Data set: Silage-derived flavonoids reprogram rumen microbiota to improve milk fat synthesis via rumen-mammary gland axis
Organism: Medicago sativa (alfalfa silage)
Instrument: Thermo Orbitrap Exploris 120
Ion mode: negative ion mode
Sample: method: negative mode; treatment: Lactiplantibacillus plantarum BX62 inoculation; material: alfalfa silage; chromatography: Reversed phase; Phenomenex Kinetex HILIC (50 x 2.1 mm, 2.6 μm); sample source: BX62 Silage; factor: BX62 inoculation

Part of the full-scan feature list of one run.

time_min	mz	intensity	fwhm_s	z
2.70	902.3627	2.1e6	3	1
2.70	515.1907	1.9e6	5	1
2.70	687.2591	1.6e6	3	-
2.70	486.2325	1.1e6	3	-
2.71	219.0653	2.5e6	3	-
2.71	189.0549	1.9e6	3	-
2.71	453.1868	1.2e6	6	-
2.72	467.1658	5.0e6	8	-
2.72	375.1431	4.5e6	3	1
2.72	673.2593	2.2e6	3	1
2.72	517.2635	1.6e6	3	1
2.72	383.0998	1.4e6	8	-
2.72	369.0811	5.8e6	11	1
2.72	622.2482	5.6e6	3	1
2.72	421.0793	5.0e6	4	1
2.72	387.0917	2.7e6	4	1
2.72	349.9957	2.3e6	7	1
2.72	273.1444	2.1e6	4	-
2.72	207.0792	1.6e6	5	-
2.72	588.3005	1.2e6	2	-
2.72	411.1198	1.1e6	3	-
2.73	616.2952	5.7e6	3	1
2.73	245.0115	5.5e6	9	-
2.73	448.1808	5.3e6	3	1
2.73	475.2166	4.6e6	3	1
2.73	558.2901	2.9e6	3	1
2.73	262.1285	1.6e6	6	-
2.73	713.2653	9.8e5	4	-
2.73	279.1357	5.7e6	3	1
2.73	522.1231	3.6e6	4	1
2.73	333.1905	2.3e6	3	-
2.73	269.0292	1.3e6	6	-
2.74	526.1810	2.7e6	4	1
2.74	612.2180	1.7e6	3	1
2.74	300.1521	1.6e6	6	-
2.75	222.0762	4.4e6	4	-
2.75	289.1644	3.4e6	19	-
2.75	199.0967	3.2e6	6	1
2.75	361.1389	3.0e6	4	1
2.75	671.2580	2.5e6	4	1
2.75	269.1019	2.3e6	6	-
2.75	330.0273	2.0e6	7	-
2.75	614.2060	1.6e6	3	-
2.75	277.1546	1.6e6	3	-
2.75	323.1237	1.2e6	3	-
2.75	252.0848	1.2e6	9	-
2.75	424.1349	1.1e6	3	-
2.75	329.0681	1.1e6	3	-
2.75	293.0977	1.0e6	6	-
2.75	347.1231	1.0e6	6	-
2.75	397.1158	9.5e5	3	-
2.75	213.0759	6.8e6	4	1
2.75	461.2127	6.6e6	5	1
2.75	168.1022	2.2e6	6	-
2.75	249.0758	2.0e6	2	-
2.75	363.1067	1.8e6	5	-
2.75	584.1600	1.7e6	3	-
2.75	409.2217	1.2e6	2	-
2.75	165.0189	9.9e5	14	-
2.76	551.2481	4.1e6	2	1
2.76	597.2169	3.2e6	3	1
2.76	506.2135	2.3e6	3	1
2.76	337.0552	1.5e6	4	-
2.76	435.1642	1.4e6	3	-
2.76	495.1854	1.4e6	3	-
2.76	405.1293	1.1e6	6	-
2.76	365.1444	2.5e6	4	1
2.76	685.3054	2.0e6	4	1
2.76	478.1530	2.0e6	5	1
2.76	468.1493	1.4e6	4	-
2.76	375.1186	1.3e6	6	-
2.76	527.2047	1.3e6	5	-
2.76	547.1651	1.2e6	12	1
2.76	442.1612	1.2e6	4	-
2.76	237.0751	1.2e6	3	-
2.76	757.2893	9.7e5	8	-
2.77	265.0707	4.8e6	5	1
2.77	261.1332	3.2e6	4	1
2.77	279.0521	2.0e6	11	-
2.77	396.1645	1.8e6	3	-
2.77	703.2587	1.5e6	3	1
2.77	601.2276	1.1e6	2	-
2.77	287.1599	1.1e6	5	-
2.77	512.1662	9.6e5	5	-
2.78	262.0709	3.2e6	5	1
2.78	173.0811	2.8e6	10	-
2.78	203.0917	1.8e6	6	-
2.78	407.1450	1.8e6	6	1
2.78	528.1978	1.4e6	4	-
2.78	301.1182	8.1e6	3	1
2.78	551.1751	2.2e6	5	1
2.78	665.2439	2.1e6	6	1
2.78	232.1179	1.6e6	5	-
2.78	247.0577	1.5e6	5	-
2.78	622.1757	1.5e6	5	-
2.78	269.0654	1.3e6	4	-
2.78	257.1019	1.2e6	7	-
2.78	602.2067	1.2e6	4	-
2.79	301.1644	7.8e6	3	1
2.79	305.0291	4.7e6	4	1
2.79	405.1902	3.9e6	3	1
2.79	353.0990	3.6e6	3	1
2.79	539.1647	1.8e6	3	1
2.79	273.0142	1.4e6	6	-
2.79	717.2377	1.3e6	4	-
2.79	279.0077	1.2e6	4	-
2.79	441.1647	1.1e6	3	-
2.80	247.1540	3.9e6	4	-
2.80	195.1018	3.2e6	4	-
2.80	396.0289	2.8e6	4	1
2.80	338.1708	2.2e6	3	-
2.80	339.1030	2.0e6	3	-
2.80	235.0602	1.6e6	3	-
2.80	189.1123	1.2e6	6	-
2.80	342.0894	1.2e6	10	-
2.80	72.9927	1.2e6	6	-
2.80	492.1322	1.0e6	5	-
2.80	391.1745	7.9e6	3	1
2.80	280.0815	4.5e6	5	1
2.80	119.0497	4.4e6	4	-
2.80	488.1181	2.5e6	7	-
2.80	339.1257	2.5e6	3	2
2.80	835.2638	2.2e6	6	1
2.80	378.1570	2.0e6	5	-
2.80	367.1018	1.4e6	7	-
2.80	559.1816	9.5e5	3	-
2.81	203.1279	4.7e6	3	1
2.81	553.1545	2.9e6	3	1
2.81	311.0760	2.7e6	13	1
2.81	306.1367	2.3e6	3	-
2.81	579.1334	1.9e6	4	1
2.81	149.0602	1.9e6	3	-
2.81	425.0838	1.4e6	5	-
2.81	917.3068	1.1e6	4	1
2.82	413.1074	8.2e6	5	1
2.82	341.0863	6.2e6	10	-
2.82	217.1071	3.8e6	3	1
2.82	259.1176	2.3e6	4	-
2.82	311.1125	1.8e6	3	-
2.82	801.1849	1.6e6	3	1
2.82	296.1126	1.2e6	6	-
2.82	71.0221	1.0e6	5	-
2.82	327.1066	9.9e5	7	-
2.82	609.1440	3.3e6	4	1
2.82	227.0916	3.1e6	4	-
2.82	243.1590	2.1e6	3	-
2.82	737.2844	1.4e6	3	-
2.82	493.1690	1.0e6	3	-
2.82	184.0972	9.6e5	10	-
2.83	115.0032	6.3e6	5	-
2.83	509.0917	3.2e6	4	2
2.83	71.0135	2.5e6	6	-
2.83	273.0871	1.8e6	5	-
2.83	605.2432	1.7e6	6	1
2.83	609.1801	1.5e6	6	-
2.83	193.9908	1.2e6	6	-
2.83	133.0136	1.1e6	13	-
2.83	347.0393	6.4e6	3	1
2.83	368.1699	2.5e6	4	-
2.83	151.0394	2.3e6	3	-
2.83	636.1912	1.6e6	3	-
2.83	434.1949	1.2e6	4	-
2.83	617.2212	1.1e6	3	-
2.84	317.0289	3.0e6	3	1
2.84	585.0866	2.4e6	3	1
2.84	181.0498	2.3e6	3	-
2.84	653.2055	1.7e6	11	1
2.84	555.0763	1.6e6	3	-
2.84	615.1805	1.6e6	2	-
2.84	225.1484	1.4e6	6	-
2.84	391.0684	1.2e6	5	-
2.84	336.9646	1.1e6	5	-
2.84	989.1799	1.0e6	4	-
2.84	477.1753	1.0e6	3	-
2.84	350.1258	9.9e5	5	-
2.85	171.0655	3.7e6	4	-
2.85	279.1227	3.7e6	3	1
2.85	233.1021	3.5e6	5	-
2.85	685.1386	3.5e6	3	1
2.85	137.0601	1.9e6	3	-
2.85	865.2738	1.8e6	6	-
2.85	393.1294	1.7e6	4	-
2.85	179.0705	1.7e6	3	-
2.85	574.2122	1.4e6	4	1
2.85	428.0762	1.1e6	3	-
2.85	127.0759	1.1e6	3	-
2.85	263.1488	4.7e6	4	1
2.85	623.2314	3.9e6	3	1
2.85	377.1342	2.3e6	3	-
2.85	791.2372	1.6e6	3	1
2.85	333.1081	1.5e6	7	-
2.85	601.1913	1.1e6	3	-
2.85	543.1594	1.1e6	3	-
2.85	657.2388	9.6e5	2	-
2.86	305.1128	7.7e6	4	1
2.86	281.1382	5.5e6	3	1
2.86	445.2061	4.5e6	3	1
2.86	551.2480	3.7e6	2	1
2.86	247.0795	3.5e6	5	-
2.86	502.1335	2.5e6	4	-
